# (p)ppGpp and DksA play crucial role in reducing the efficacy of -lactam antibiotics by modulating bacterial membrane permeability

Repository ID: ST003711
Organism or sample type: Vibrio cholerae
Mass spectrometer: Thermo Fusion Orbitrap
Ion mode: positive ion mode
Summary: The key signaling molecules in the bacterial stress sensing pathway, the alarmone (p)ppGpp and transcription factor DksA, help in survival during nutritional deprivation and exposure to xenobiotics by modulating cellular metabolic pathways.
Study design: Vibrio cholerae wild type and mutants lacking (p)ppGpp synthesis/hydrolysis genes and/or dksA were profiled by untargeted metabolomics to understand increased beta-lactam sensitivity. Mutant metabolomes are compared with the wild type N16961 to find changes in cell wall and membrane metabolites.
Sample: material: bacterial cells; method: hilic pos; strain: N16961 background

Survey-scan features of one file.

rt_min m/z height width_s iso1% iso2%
14.57 175.1329 1.4e4 117 - -
14.62 346.7404 5.6e3 53 - -
14.62 292.8541 5.4e3 28 - -
14.68 138.0550 5.8e3 55 - -
14.71 452.3219 7.8e3 495 - -
14.71 611.1844 5.9e3 16 - -
14.74 144.1020 8.3e3 32 - -
14.77 263.2493 9.1e3 62 - -
14.77 306.2639 6.3e3 261 - -
14.77 177.1122 5.5e3 20 - -
14.86 168.1231 6.4e3 66 - -
14.86 537.1659 6.4e3 66 - -
14.86 200.8939 6.0e3 82 - -
14.86 171.1016 5.6e3 69 - -
14.86 334.8646 5.6e3 98 - -
14.86 570.6795 5.4e3 73 - -
14.89 112.0506 9.7e3 777 - -
14.89 388.3423 5.8e3 74 - -
14.95 120.9663 5.9e3 94 - -
14.95 84.0809 5.8e3 83 - -
14.98 201.0264 7.1e3 346 - -
14.98 116.0529 5.4e3 41 - -
15.01 195.1229 1.4e4 67 - -
15.01 124.0244 7.7e3 275 - -
15.01 299.2581 5.9e3 204 - -
15.04 344.7431 6.3e3 75 - -
15.04 213.8473 5.7e3 85 - -
15.04 356.7722 5.7e3 34 - -
15.07 276.2532 8.2e3 16 - -
15.07 141.0053 8.1e3 23 - -
15.07 283.2247 6.4e3 137 - -
15.10 286.8026 6.0e3 41 - -
15.13 195.1227 1.3e4 11 - -
15.13 368.8621 7.1e3 336 - -
15.13 268.1041 6.6e3 256 - -
15.13 200.1839 5.5e3 131 - -
15.22 221.1384 8.1e3 216 - -
15.25 310.8202 5.7e3 44 - -
15.25 173.0921 5.6e3 59 - -
15.27 392.6517 7.4e3 177 - -
15.33 132.0656 1.1e4 298 - -
15.33 114.0550 6.8e3 28 - -
15.36 168.1231 5.8e3 41 - -
15.42 262.9779 5.7e3 149 - -
15.45 195.1228 1.1e4 20 - -
15.45 200.1281 7.7e3 691 - -
15.48 98.0602 6.6e3 34 - -
15.54 572.6771 5.7e3 76 - -
15.57 107.0704 2.3e4 744 - -
15.57 294.2914 5.5e3 20 - -
15.60 142.0863 6.2e3 153 - -
15.60 229.1435 5.5e3 76 - -
15.60 99.0554 5.5e3 43 - -
15.63 323.2987 7.4e3 69 - -
15.63 143.0816 5.7e3 51 - -
15.63 123.0846 5.4e3 73 - -
15.66 266.8392 6.9e3 462 - -
15.69 199.1693 6.1e4 224 - -
15.69 226.1590 7.4e3 446 - -
15.75 376.7879 7.0e3 23 - -
15.75 113.0598 5.5e3 76 - -
15.75 253.1799 5.4e3 23 - -
15.75 126.0914 5.4e3 35 - -
15.78 421.3223 6.9e3 227 - -
15.81 160.0455 5.5e3 114 - -
15.84 195.1228 1.4e4 23 - -
15.87 320.3160 6.3e3 156 - -
15.87 289.1412 5.5e3 67 - -
15.90 257.2476 9.0e3 321 - -
15.92 158.0812 6.0e3 90 - -
15.95 138.0550 6.2e3 57 - -
15.95 236.8315 5.4e3 48 - -
15.98 200.0230 8.3e4 486 - -
15.98 344.7431 6.5e3 37 - -
15.98 159.1016 5.6e3 23 - -
15.98 310.8203 5.5e3 41 - -
16.07 378.6809 5.4e3 96 - -
16.07 256.1908 5.4e3 48 - -
16.10 180.1594 1.4e4 625 - -
16.10 113.0710 8.2e3 327 - -
16.10 195.9771 5.8e3 30 - -
16.13 109.0761 2.0e4 501 - -
16.13 70.0653 5.6e3 44 - -
16.16 406.7436 5.7e3 20 - -
16.16 392.2878 5.7e3 39 - -
16.19 195.1228 1.2e4 18 - -
16.25 176.0929 7.2e3 25 - -
16.25 684.2030 7.0e3 142 - -
16.25 181.1223 6.1e3 133 - -
16.25 95.0605 5.9e3 94 - -
16.25 282.8396 5.7e3 46 - -
16.28 158.0125 6.1e4 596 - -
16.28 294.9294 2.6e4 447 - -
16.28 86.0966 6.9e3 163 - -
16.34 469.2771 7.9e3 194 - -
16.34 218.9433 5.4e3 78 - -
16.40 190.1074 5.5e3 82 - -
16.43 141.1638 2.0e4 753 - -
16.43 102.0551 7.8e3 178 - -
16.43 376.7879 7.1e3 30 - -
